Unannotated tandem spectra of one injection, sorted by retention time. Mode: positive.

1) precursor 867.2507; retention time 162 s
156.0114	66
157.0141	9
219.1006	5
249.1113	20
251.1172	3
285.0208	100
286.0226	13
287.0173	24
288.0193	4
605.2208	6

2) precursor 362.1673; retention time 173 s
129.0694	7
137.0596	9
140.0466	12
142.0066	8
142.0269	8
153.0576	12
162.0670	11
171.0672	10
181.0493	100
182.0511	16

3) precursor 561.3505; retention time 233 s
87.0452	11
89.0597	34
102.0687	19
133.0860	100
134.0864	18
177.1113	56
221.1372	21
283.1728	20
335.1847	13
464.2573	12

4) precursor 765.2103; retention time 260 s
89.0598	49
102.0684	12
131.0683	25
133.0856	100
134.0875	18
146.0896	13
177.1111	66
221.1355	16
283.1759	20
455.2231	24

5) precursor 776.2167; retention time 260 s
87.0452	11
89.0587	18
117.0941	17
131.0669	15
133.0856	100
137.0551	10
177.1137	40
239.1489	13
327.1996	10
455.2366	15

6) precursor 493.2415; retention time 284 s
93.0668	7
99.0820	5
125.0882	6
191.1073	6
225.0912	5
249.1079	11
251.1272	6
305.1345	5
491.2978	11
493.2390	100

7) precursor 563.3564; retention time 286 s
89.0582	23
175.0961	23
189.1140	21
227.1298	43
251.1219	21
363.2153	21
373.2180	33
379.2078	21
561.3366	33
563.3558	100

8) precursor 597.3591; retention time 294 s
125.1005	13
197.0756	11
249.1433	10
295.1497	12
423.1981	14
437.2155	15
439.2382	16
479.3057	10
595.3475	20
597.3608	100

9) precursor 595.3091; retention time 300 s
177.0889	10
197.0720	9
209.0798	17
227.1263	10
280.1181	10
299.1938	9
407.2059	15
409.2219	16
593.3366	22
595.3080	100

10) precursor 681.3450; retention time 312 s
211.0961	14
267.1211	19
353.1364	65
354.1415	16
355.1380	10
437.2084	22
493.2391	27
494.2502	9
679.3300	16
681.3429	100

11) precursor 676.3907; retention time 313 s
125.0962	18
148.9878	34
171.1003	20
189.1115	33
227.1299	85
245.1302	18
331.1576	28
353.1375	100
415.2317	21
471.2562	26

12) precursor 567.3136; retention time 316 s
149.0992	14
171.0986	14
221.1176	14
221.1541	13
353.1440	14
357.2245	12
396.2033	12
407.2023	18
565.3591	29
567.3132	100

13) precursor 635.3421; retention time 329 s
227.1252	10
228.1329	10
249.1081	34
409.2231	16
429.2500	12
447.2381	14
475.2311	14
476.2353	10
633.3589	18
635.3386	100

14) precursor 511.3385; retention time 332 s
97.1036	11
109.1009	12
173.1308	8
281.1286	8
351.1803	7
399.2345	18
467.2037	7
467.2589	100
468.2607	22
511.3406	30

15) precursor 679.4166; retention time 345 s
81.0662	11
175.1105	12
184.0765	16
207.1386	11
211.0983	12
213.1838	18
263.1495	12
515.3282	16
677.3686	100
679.4170	64

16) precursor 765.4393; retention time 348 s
111.0826	6
227.1269	18
397.2220	8
415.2345	6
422.2624	7
426.2357	6
577.3340	13
761.4081	6
763.4244	18
765.4376	100

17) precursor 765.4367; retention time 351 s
125.0956	20
135.0783	13
227.1277	18
285.1805	10
351.2082	9
381.1719	9
437.2169	15
577.3372	40
763.4330	31
765.4407	100

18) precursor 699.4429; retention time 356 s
177.1118	3
189.1136	3
225.1644	4
227.1235	5
227.1982	4
243.1253	4
263.1598	4
293.2107	4
354.2366	4
699.4450	100

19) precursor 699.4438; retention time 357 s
125.0963	8
153.0924	7
157.0895	8
177.1154	12
207.1187	6
227.1276	6
245.1396	9
696.4269	7
697.4315	28
699.4432	100

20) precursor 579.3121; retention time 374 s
89.0591	15
209.0719	6
301.1464	7
353.1944	9
369.2208	17
391.2093	18
393.2202	10
576.3275	7
577.3381	16
579.3138	100

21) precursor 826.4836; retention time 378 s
133.0871	13
177.1103	16
189.1113	34
227.1278	100
245.1383	98
246.1413	17
313.2726	99
314.2770	21
483.3665	54
484.3748	26

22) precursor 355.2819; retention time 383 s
83.0523	11
105.0653	9
119.0885	8
121.1002	9
123.1252	9
149.1396	11
201.0702	8
205.0401	9
353.1724	12
355.2830	100

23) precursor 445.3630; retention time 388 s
427.3606	3
443.3340	100

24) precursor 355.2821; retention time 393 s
105.0691	7
106.0369	8
110.1027	9
111.0828	7
153.9794	8
157.0963	7
172.1001	9
254.9624	10
324.3300	8
355.2828	100

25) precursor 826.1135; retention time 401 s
89.0586	9
133.0843	20
134.0873	6
177.1133	8
221.1345	6
239.1442	5
283.1704	5
283.2611	100
284.2635	23
285.2687	9

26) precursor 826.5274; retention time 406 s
87.0430	5
89.0597	8
131.0680	5
133.0856	15
177.1113	15
221.1349	6
283.1747	5
283.2625	100
284.2660	23
285.2685	5

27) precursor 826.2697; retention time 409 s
89.0610	11
102.0671	17
133.0855	47
177.1112	28
178.1140	17
184.0724	12
283.2620	100
284.2672	22
311.2946	46
312.2963	13

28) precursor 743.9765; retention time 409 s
87.0444	3
89.0601	8
133.0857	25
177.1117	15
188.1010	4
221.1384	5
283.1758	7
283.2633	100
284.2655	23
311.2929	5

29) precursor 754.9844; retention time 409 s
89.0593	5
133.0853	22
177.1121	14
221.1376	6
283.1725	4
283.2628	100
284.2670	17
311.2929	5
751.5151	10
752.5220	9

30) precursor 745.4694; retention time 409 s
89.0592	10
102.0668	3
133.0854	17
177.1121	18
221.1389	6
283.1724	3
283.2628	100
284.2669	25
285.2689	3
311.2921	8

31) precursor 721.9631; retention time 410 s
89.0597	5
133.0856	20
144.0777	3
177.1121	12
221.1381	6
265.2481	3
283.1754	6
283.2628	100
284.2666	16
311.2907	6

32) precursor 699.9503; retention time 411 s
89.0597	9
133.0860	23
177.1119	16
188.1035	3
221.1381	5
283.1738	6
283.2630	100
284.2664	25
311.2938	10
377.2152	3

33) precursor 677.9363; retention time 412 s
89.0592	12
133.0858	16
177.1121	17
221.1387	4
283.1750	3
283.2628	100
284.2658	19
311.2936	16
333.1876	4

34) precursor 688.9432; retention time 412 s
89.0592	8
133.0854	18
144.0772	4
177.1122	13
221.1378	5
283.1733	5
283.2626	100
284.2655	22
311.2935	12
333.1851	5

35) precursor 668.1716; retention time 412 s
89.0597	8
133.0856	17
177.1116	10
221.1369	4
283.1751	4
283.2627	100
284.2652	19
311.2937	13
312.2977	4
377.2138	5

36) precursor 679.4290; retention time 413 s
89.0594	10
133.0859	23
177.1123	12
221.1389	7
283.1740	8
283.2632	100
284.2658	21
311.2931	21
312.2950	6
679.4305	6

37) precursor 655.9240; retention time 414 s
89.0593	15
133.0855	26
177.1124	18
188.1047	6
283.1764	7
283.2621	100
284.2663	22
285.2697	8
311.2948	36
312.2946	7

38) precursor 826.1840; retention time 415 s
89.0597	12
133.0862	38
144.0780	7
177.1114	34
210.1157	7
283.1742	10
283.2633	90
284.2675	15
311.2941	100
312.2966	23

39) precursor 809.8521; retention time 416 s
89.0591	11
131.0715	6
133.0854	31
177.1126	22
210.1149	6
221.1374	8
283.2626	67
284.2668	11
311.2938	100
312.2978	19

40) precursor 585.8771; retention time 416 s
89.0587	11
95.0869	4
133.0861	36
177.1116	12
221.1387	5
283.2636	100
284.2662	15
297.2785	5
311.2948	24
377.2123	5

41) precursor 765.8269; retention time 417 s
89.0594	14
133.0856	28
166.0886	4
177.1124	16
221.1380	6
283.2629	100
284.2664	27
311.2945	50
312.2979	12
377.2157	4

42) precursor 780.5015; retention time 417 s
89.0601	10
133.0860	26
144.0772	5
146.0938	5
177.1118	21
188.1021	6
221.1386	6
283.2632	17
311.2943	100
312.2983	26

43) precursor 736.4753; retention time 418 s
89.0596	11
117.0907	6
133.0855	22
175.0974	4
177.1124	17
221.1372	8
283.2632	100
284.2668	23
311.2939	64
312.2973	11

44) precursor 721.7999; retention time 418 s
89.0597	6
133.0857	16
177.1114	11
221.1383	4
283.1758	5
283.2631	100
284.2662	18
285.2703	4
311.2941	15
377.2154	4

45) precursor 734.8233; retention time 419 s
89.0601	7
102.0678	5
133.0854	23
177.1117	16
221.1369	5
283.1740	5
283.2626	36
284.2673	8
311.2944	100
312.2977	21

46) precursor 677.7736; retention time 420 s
89.0595	7
133.0859	18
177.1120	8
221.1368	4
283.2624	100
284.2654	22
285.2691	3
311.2934	15

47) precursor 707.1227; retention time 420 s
89.0598	7
133.0855	27
177.1117	11
221.1386	4
283.1746	3
283.2618	38
284.2658	9
311.2937	100
312.2977	20
313.2979	4

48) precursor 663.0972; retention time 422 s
89.0599	12
131.0724	6
133.0858	24
177.1109	8
283.1743	6
283.2618	100
284.2656	23
311.2937	58
312.2964	12
377.2148	7

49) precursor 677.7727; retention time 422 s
87.0434	3
89.0594	10
133.0856	16
177.1119	14
221.1366	4
283.1754	4
283.2626	7
311.2938	100
312.2969	23
313.2995	4

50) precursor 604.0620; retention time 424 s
89.0589	12
102.0675	5
133.0856	20
177.1128	13
283.2633	100
284.2652	21
311.2929	35
312.2976	8
377.2120	5
421.2371	5

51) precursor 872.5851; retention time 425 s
89.0601	7
117.0906	5
133.0860	17
177.1127	6
283.1724	5
283.2619	100
284.2650	23
311.2935	27
312.2954	6
327.2887	4

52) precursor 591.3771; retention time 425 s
89.0588	11
133.0844	16
177.1119	19
283.2618	100
284.2672	36
311.2931	45
312.2979	11
377.2099	9
421.2423	8
589.4261	52

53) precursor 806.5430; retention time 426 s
89.0598	7
117.0910	3
133.0851	16
177.1117	11
221.1355	6
283.1785	4
283.2618	100
284.2646	20
311.2927	29
312.2963	6

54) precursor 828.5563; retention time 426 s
87.0445	5
89.0601	6
109.1002	3
133.0851	24
177.1125	12
283.2617	100
284.2649	25
285.2691	5
311.2926	27
312.2949	5

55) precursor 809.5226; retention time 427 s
89.0600	6
117.0898	3
133.0850	14
177.1107	10
221.1350	5
283.2620	100
284.2653	22
285.2689	4
311.2929	22
312.2961	5

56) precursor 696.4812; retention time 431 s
89.0598	11
133.0853	17
177.1121	9
221.1373	4
283.1750	4
283.2626	100
284.2657	16
311.2941	54
312.2975	12
333.1879	3

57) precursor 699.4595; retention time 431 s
89.0611	5
133.0856	13
177.1113	12
221.1385	3
283.2631	100
284.2660	24
311.2939	46
312.2977	10
377.2143	6

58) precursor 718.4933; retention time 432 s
89.0586	17
133.0864	30
167.1024	6
177.1133	14
283.1736	7
283.2625	100
284.2666	28
311.2933	81
312.2981	30
313.3045	6

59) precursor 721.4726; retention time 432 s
89.0610	12
133.0846	27
177.1107	27
283.1745	12
283.2623	83
284.2654	10
311.2935	100
312.2983	21
313.2985	9
327.1974	9

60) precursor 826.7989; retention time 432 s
87.0443	4
89.0606	9
102.0683	4
117.0929	5
133.0871	24
177.1140	18
221.1404	4
283.1772	5
311.2973	100
312.3010	27

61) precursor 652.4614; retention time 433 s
89.0604	10
133.0871	17
177.1132	14
221.1397	6
283.1767	4
283.2658	100
284.2693	17
311.2971	81
312.3008	22
377.2167	6

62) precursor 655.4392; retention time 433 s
89.0602	10
133.0872	24
177.1150	13
221.1410	4
283.1775	5
283.2655	100
284.2693	20
311.2974	81
312.3008	19
333.1931	4

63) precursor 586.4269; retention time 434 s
89.0624	3
107.0872	3
109.1051	4
133.0875	14
177.1146	6
283.2681	100
284.2702	22
311.3004	10
312.2996	3

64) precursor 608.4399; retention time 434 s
89.0613	5
133.0880	10
177.1152	5
283.2681	100
284.2717	19
311.3000	34
312.3028	11

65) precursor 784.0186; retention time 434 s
87.0457	4
89.0620	6
133.0880	19
168.1109	5
177.1151	15
221.1423	7
283.1801	4
311.3002	100
312.3036	25
377.2193	4

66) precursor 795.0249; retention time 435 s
89.0611	12
131.0748	6
133.0884	14
177.1156	27
221.1422	6
311.2992	100
312.3031	26
331.1720	7
437.2521	7
793.5090	6

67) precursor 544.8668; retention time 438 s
133.0850	6
283.2628	100
284.2654	17
311.2951	6

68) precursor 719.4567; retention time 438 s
89.0594	6
133.0858	15
144.0768	4
166.0897	4
177.1114	13
221.1377	4
311.2946	100
312.2966	20
313.3007	3
377.2139	4

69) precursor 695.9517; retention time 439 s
89.0592	7
133.0854	14
177.1118	13
188.1029	4
221.1393	4
311.2939	100
312.2969	22
313.2990	4
377.2137	4
421.2403	3

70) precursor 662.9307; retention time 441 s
89.0598	6
133.0849	11
177.1112	11
221.1378	3
283.1730	4
311.2937	100
312.2969	27
313.3002	4
377.2115	6
421.2376	3

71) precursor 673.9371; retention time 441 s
89.0585	9
133.0858	16
144.0759	6
177.1117	13
221.1375	7
311.2933	100
312.2968	27
313.2976	5
377.2138	5
421.2415	4

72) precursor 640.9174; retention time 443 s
89.0595	5
102.0684	3
117.0910	4
133.0848	15
177.1120	11
221.1376	4
283.1743	4
311.2930	100
312.2971	24
377.2115	3

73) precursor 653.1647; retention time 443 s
89.0598	13
133.0852	19
177.1116	11
184.0737	13
221.1395	6
311.2926	100
312.2966	28
333.1880	5
421.2408	5
651.4160	5

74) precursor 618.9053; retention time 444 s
89.0588	9
133.0859	17
144.0763	4
177.1117	11
221.1386	5
283.1747	4
311.2934	100
312.2981	31
421.2421	3

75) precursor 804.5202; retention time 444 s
89.0593	6
133.0860	24
177.1118	11
221.1377	7
283.2625	93
284.2653	21
311.2944	100
312.2966	21
313.3019	5
804.5105	5

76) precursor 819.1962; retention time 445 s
89.0599	6
133.0855	16
175.0945	5
177.1122	14
283.1753	4
309.2787	4
311.2944	100
312.2978	21
313.3000	5
377.2139	4

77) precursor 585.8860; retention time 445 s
89.0602	10
133.0856	13
177.1123	12
221.1377	4
283.1733	6
311.2945	100
312.2971	19
313.3013	5
377.2143	5
481.2570	3

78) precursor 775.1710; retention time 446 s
89.0602	7
133.0860	19
177.1120	11
221.1385	4
311.2943	100
312.2971	23

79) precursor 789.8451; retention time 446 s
89.0583	7
117.0866	4
133.0855	19
177.1131	13
221.1388	8
283.1759	4
311.2947	100
312.2970	31
313.2949	5
421.2373	4

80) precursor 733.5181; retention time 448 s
89.0598	7
133.0856	19
177.1124	14
188.1029	4
221.1388	5
283.1758	4
311.2943	100
312.2976	26
313.3032	4
377.2151	4

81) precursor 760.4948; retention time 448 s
89.0585	6
133.0862	24
177.1108	18
221.1384	6
283.2633	5
311.2943	100
312.2967	25
313.3000	6
377.2139	6
421.2418	5

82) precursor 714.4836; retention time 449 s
89.0598	8
133.0857	16
177.1118	16
221.1388	5
283.1758	4
311.2943	100
312.2971	25
377.2153	4

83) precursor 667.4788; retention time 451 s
89.0589	10
133.0858	26
177.1122	18
184.0716	8
221.1373	6
283.1760	5
311.2943	100
312.2971	16
333.1891	4
377.2151	5

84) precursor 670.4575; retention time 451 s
89.0596	5
133.0857	16
177.1108	15
283.1739	4
311.2943	100
312.2971	19
377.2140	3

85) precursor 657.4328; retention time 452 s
89.0598	6
133.0858	10
177.1116	8
221.1366	3
311.2937	100
312.2972	28
313.2990	3

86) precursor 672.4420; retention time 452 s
89.0594	10
133.0849	13
177.1108	7
221.1370	5
283.1740	5
311.2927	100
312.2981	25
313.3015	4
377.2111	5
421.2356	5

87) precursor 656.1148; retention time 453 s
89.0605	5
133.0852	16
175.0981	3
177.1121	11
283.1759	4
311.2937	100
312.2975	16
313.3003	3
339.3238	5
377.2090	4

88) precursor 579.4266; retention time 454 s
89.0600	38
131.0686	14
133.0857	100
177.1115	74
221.1389	24
311.2942	18
333.1872	14
377.2132	30
421.2399	18
569.3173	15

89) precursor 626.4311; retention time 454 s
89.0600	6
133.0860	10
177.1117	8
310.2838	3
311.2206	4
311.2929	100
312.2967	20
313.3016	5
377.2164	4
421.2424	5

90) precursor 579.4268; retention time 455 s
89.0592	28
133.0860	47
177.1120	41
221.1373	8
283.1735	6
289.1627	9
311.2936	100
312.2965	11
333.1895	8
377.2141	12

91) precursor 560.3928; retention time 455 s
89.0595	65
133.0856	100
177.1118	78
221.1383	33
239.1492	15
289.1606	18
311.2939	36
333.1891	46
377.2119	38
421.2410	18

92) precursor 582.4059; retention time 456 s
89.0594	8
133.0855	14
177.1132	11
221.1370	6
311.2940	100
312.2977	23
313.3005	5
333.1897	6
377.2140	6
421.2408	4

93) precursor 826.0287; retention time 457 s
133.0873	9
144.0769	4
177.1120	8
283.2613	4
311.2953	100
312.2978	33
313.3008	5
377.2150	3
823.5395	5
826.0199	28

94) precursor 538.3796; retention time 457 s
89.0603	42
133.0860	62
177.1130	49
289.1655	14
311.2934	100
333.1905	34
377.2142	30
419.2258	16
421.2386	24
525.2846	15

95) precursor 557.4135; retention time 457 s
89.0591	13
133.0857	12
177.1121	7
227.1279	4
311.2936	100
312.2985	25
333.1851	6
347.2577	8
377.2167	7
421.2429	12

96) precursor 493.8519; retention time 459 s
89.0598	50
133.0857	100
177.1124	42
221.1376	15
333.1873	26
377.2156	23
419.2245	25
421.2369	18
422.2481	15
481.2600	29

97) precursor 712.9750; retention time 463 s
89.0596	5
133.0857	11
177.1123	3
311.2943	100
312.2982	29

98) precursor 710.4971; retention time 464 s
89.0596	5
133.0860	12
177.1129	6
221.1359	3
311.2946	100
312.2974	24
313.3000	3

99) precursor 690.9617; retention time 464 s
89.0603	3
133.0856	6
177.1121	6
311.2946	100
312.2974	23

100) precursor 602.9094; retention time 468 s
133.0868	7
177.1107	4
311.2938	100
312.2970	28
313.2993	4

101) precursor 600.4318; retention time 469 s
87.0447	3
133.0855	7
177.1117	5
221.1342	3
311.2934	100
312.2967	27
421.2450	4

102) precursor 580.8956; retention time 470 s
87.0437	4
95.0867	4
133.0846	8
134.0894	3
283.1782	3
311.2935	100
312.2977	24
313.2983	6
421.2411	4
579.3900	4

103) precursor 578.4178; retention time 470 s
89.0589	8
132.0724	4
133.0875	9
177.1102	4
311.2933	100
312.2968	31
313.2980	4
377.2160	4
575.4381	26
576.4429	7

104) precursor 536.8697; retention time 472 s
89.0595	4
109.1009	3
133.0874	7
177.1087	3
311.2930	100
312.2968	26
377.2159	4

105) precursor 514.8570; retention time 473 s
81.0734	4
109.1008	5
123.0413	4
133.0867	5
189.1165	5
203.1256	4
311.2939	100
312.2982	28
313.2832	4
377.2132	5

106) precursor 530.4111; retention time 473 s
109.1005	5
123.1054	4
149.1343	3
189.1626	7
203.1301	4
227.1275	5
241.1364	3
327.2923	6
497.3894	4
530.4111	100

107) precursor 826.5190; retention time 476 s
89.0589	11
133.0861	24
177.1110	16
283.2580	8
311.2340	7
311.2941	100
312.2938	8
443.3768	7
562.3259	7
826.5217	21

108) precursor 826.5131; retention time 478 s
89.0582	4
133.0865	10
283.2624	7
311.2933	100
312.2973	4
423.3080	34
424.3090	14
425.3180	5
796.5088	6
824.5188	4

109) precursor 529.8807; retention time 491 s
89.0595	61
133.0861	100
177.1120	67
221.1383	18
333.1878	25
377.2127	36
419.2231	12
421.2382	23
481.2614	15
525.2881	33

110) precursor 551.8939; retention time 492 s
89.0607	41
133.0858	100
177.1109	41
221.1395	22
283.1756	16
289.1582	19
333.1861	33
377.2120	25
419.2215	19
421.2406	17

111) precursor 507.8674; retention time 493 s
89.0592	65
133.0858	100
177.1115	50
221.1386	19
283.1740	19
333.1901	30
377.2167	27
419.2363	22
421.2391	29
481.2602	41

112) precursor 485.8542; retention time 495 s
124.0395	3
175.1111	4
193.1193	4
211.0895	4
233.1140	100
251.1252	4
320.2579	3
377.2165	5
481.2656	3
483.3644	12

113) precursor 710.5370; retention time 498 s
124.0395	23
320.2585	100
321.2619	24
322.2656	3
707.4828	4
708.4726	4

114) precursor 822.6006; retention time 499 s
124.0402	2
133.0865	2
177.1103	1
283.2656	2
320.2588	1
355.1745	1
819.5602	1
820.5370	1
820.5648	1
822.6005	100

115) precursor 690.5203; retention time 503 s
151.1106	2
221.1346	2
283.2596	3
309.2794	5
320.2537	3
361.1928	3
433.2150	3
619.4326	2
687.4406	6
690.5204	100

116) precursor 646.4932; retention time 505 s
227.1257	2
261.1458	3
283.1559	2
317.1732	4
347.2171	3
348.2234	3
363.2052	2
411.3707	3
530.3423	2
646.4940	100

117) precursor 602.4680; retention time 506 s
93.0745	7
149.1327	7
169.0362	5
323.1725	5
345.2025	20
346.2033	9
363.1891	6
435.2434	6
600.4366	6
602.4673	100

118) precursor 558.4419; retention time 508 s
89.0705	13
113.0581	13
136.1196	10
140.0816	11
177.0890	11
242.1165	11
317.1694	16
333.2634	11
489.3641	11
558.4414	100

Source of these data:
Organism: Homo sapiens
Mass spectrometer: maXis
Side: Right
Material: face skin swab
Extract: methanol 100%
Clinical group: transplant recipients, chronic illness
Time: clinic visit
Method: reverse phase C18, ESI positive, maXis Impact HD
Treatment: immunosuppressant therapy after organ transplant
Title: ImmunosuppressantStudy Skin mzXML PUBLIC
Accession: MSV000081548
